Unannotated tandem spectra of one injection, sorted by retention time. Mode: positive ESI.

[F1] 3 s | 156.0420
m/z: 156.0421; Int: 1000 / m/z: 113.9639; Int: 788 / m/z: 72.9378; Int: 543 / m/z: 131.9743; Int: 463 / m/z: 90.9482; Int: 197 / m/z: 74.0970; Int: 151 / m/z: 130.0629; Int: 116 / m/z: 115.9643; Int: 76 / m/z: 114.9657; Int: 61 / m/z: 108.9586; Int: 58 / m/z: 55.9352; Int: 45 / m/z: 132.9767; Int: 38 / m/z: 133.9740; Int: 33

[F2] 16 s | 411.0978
m/z: 245.0505; Int: 1000 / m/z: 143.0191; Int: 149 / m/z: 185.0295; Int: 139 / m/z: 263.0620; Int: 123 / m/z: 246.0523; Int: 107 / m/z: 161.0294; Int: 92 / m/z: 112.8961; Int: 92 / m/z: 275.0612; Int: 90 / m/z: 227.0404; Int: 71 / m/z: 173.0298; Int: 68 / m/z: 197.0298; Int: 64 / m/z: 155.0187; Int: 63 / m/z: 249.0457; Int: 57 / m/z: 250.8949; Int: 55 / m/z: 257.0502; Int: 54 / m/z: 203.0403; Int: 47 / m/z: 147.0139; Int: 47 / m/z: 189.0244; Int: 43

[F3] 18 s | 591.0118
m/z: 248.8964; Int: 1000 / m/z: 206.8861; Int: 139 / m/z: 94.9301; Int: 133

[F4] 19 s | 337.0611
m/z: 217.0193; Int: 1000 / m/z: 235.0299; Int: 386 / m/z: 229.0193; Int: 361 / m/z: 173.0296; Int: 286 / m/z: 145.0346; Int: 266 / m/z: 157.0346; Int: 191 / m/z: 155.0190; Int: 178 / m/z: 247.0297; Int: 154 / m/z: 171.0139; Int: 140 / m/z: 189.0245; Int: 130 / m/z: 218.0210; Int: 92 / m/z: 199.0081; Int: 82 / m/z: 185.0294; Int: 73 / m/z: 201.0246; Int: 68 / m/z: 127.0241; Int: 63 / m/z: 231.0713; Int: 57 / m/z: 70.0659; Int: 51 / m/z: 183.0143; Int: 47

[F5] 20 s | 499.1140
m/z: 245.0506; Int: 1000 / m/z: 217.0196; Int: 522 / m/z: 307.0868; Int: 428 / m/z: 202.8912; Int: 423 / m/z: 185.0296; Int: 162 / m/z: 306.9010; Int: 162 / m/z: 263.0615; Int: 159 / m/z: 235.0306; Int: 148 / m/z: 268.9453; Int: 145 / m/z: 337.0598; Int: 143 / m/z: 173.0289; Int: 136 / m/z: 499.1154; Int: 134 / m/z: 319.0510; Int: 128 / m/z: 155.0186; Int: 120 / m/z: 305.0724; Int: 104 / m/z: 143.0191; Int: 103 / m/z: 275.0614; Int: 102 / m/z: 277.0408; Int: 100

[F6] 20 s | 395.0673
m/z: 275.0246; Int: 1000 / m/z: 187.0451; Int: 742 / m/z: 169.0345; Int: 655 / m/z: 287.0245; Int: 434 / m/z: 231.0350; Int: 352 / m/z: 199.0451; Int: 284 / m/z: 293.0350; Int: 252 / m/z: 181.0343; Int: 202 / m/z: 189.0242; Int: 178 / m/z: 213.0243; Int: 176 / m/z: 145.0345; Int: 161 / m/z: 159.0502; Int: 157 / m/z: 171.0501; Int: 141 / m/z: 161.0294; Int: 125 / m/z: 173.0297; Int: 114 / m/z: 305.0353; Int: 113 / m/z: 143.0189; Int: 111 / m/z: 119.0190; Int: 108

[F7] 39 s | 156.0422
m/z: 156.0421; Int: 1000 / m/z: 113.9640; Int: 969 / m/z: 72.9378; Int: 683 / m/z: 131.9743; Int: 600 / m/z: 90.9481; Int: 351 / m/z: 74.0971; Int: 155 / m/z: 115.9643; Int: 138 / m/z: 130.0628; Int: 98 / m/z: 114.9657; Int: 76 / m/z: 108.9586; Int: 68 / m/z: 132.9765; Int: 64 / m/z: 56.9655; Int: 62 / m/z: 133.9740; Int: 62 / m/z: 132.9588; Int: 58 / m/z: 111.0445; Int: 54 / m/z: 74.9381; Int: 52 / m/z: 95.0491; Int: 44 / m/z: 91.9487; Int: 42

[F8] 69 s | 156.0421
m/z: 156.0420; Int: 1000 / m/z: 113.9639; Int: 669 / m/z: 131.9742; Int: 429 / m/z: 72.9378; Int: 410 / m/z: 90.9482; Int: 241 / m/z: 74.0970; Int: 173 / m/z: 130.0630; Int: 131 / m/z: 115.9641; Int: 85 / m/z: 133.9746; Int: 68 / m/z: 132.9758; Int: 52 / m/z: 132.9588; Int: 45 / m/z: 108.9586; Int: 38 / m/z: 55.9352; Int: 38 / m/z: 109.0235; Int: 33 / m/z: 140.0462; Int: 31 / m/z: 121.1029; Int: 30 / m/z: 56.9655; Int: 27

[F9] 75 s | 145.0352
m/z: 122.0193; Int: 1000 / m/z: 84.9602; Int: 129 / m/z: 97.0079; Int: 63 / m/z: 99.0444; Int: 60

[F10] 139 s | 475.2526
m/z: 475.2531; Int: 1000 / m/z: 445.2409; Int: 161 / m/z: 116.0718; Int: 34 / m/z: 98.0436; Int: 33 / m/z: 136.9509; Int: 33

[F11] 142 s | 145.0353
m/z: 122.0195; Int: 1000 / m/z: 117.0337; Int: 364 / m/z: 89.0391; Int: 256 / m/z: 84.9602; Int: 121 / m/z: 97.0080; Int: 91 / m/z: 121.9667; Int: 44

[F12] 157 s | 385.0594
m/z: 239.0224; Int: 1000 / m/z: 257.0334; Int: 805 / m/z: 213.0436; Int: 91 / m/z: 221.0130; Int: 81 / m/z: 243.0320; Int: 81 / m/z: 214.0141; Int: 70 / m/z: 85.8747; Int: 67 / m/z: 56.9656; Int: 62

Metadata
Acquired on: Q Exactive
Run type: blank
Method: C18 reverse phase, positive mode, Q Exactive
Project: ONR Primary - Stool and Plasma
Tags: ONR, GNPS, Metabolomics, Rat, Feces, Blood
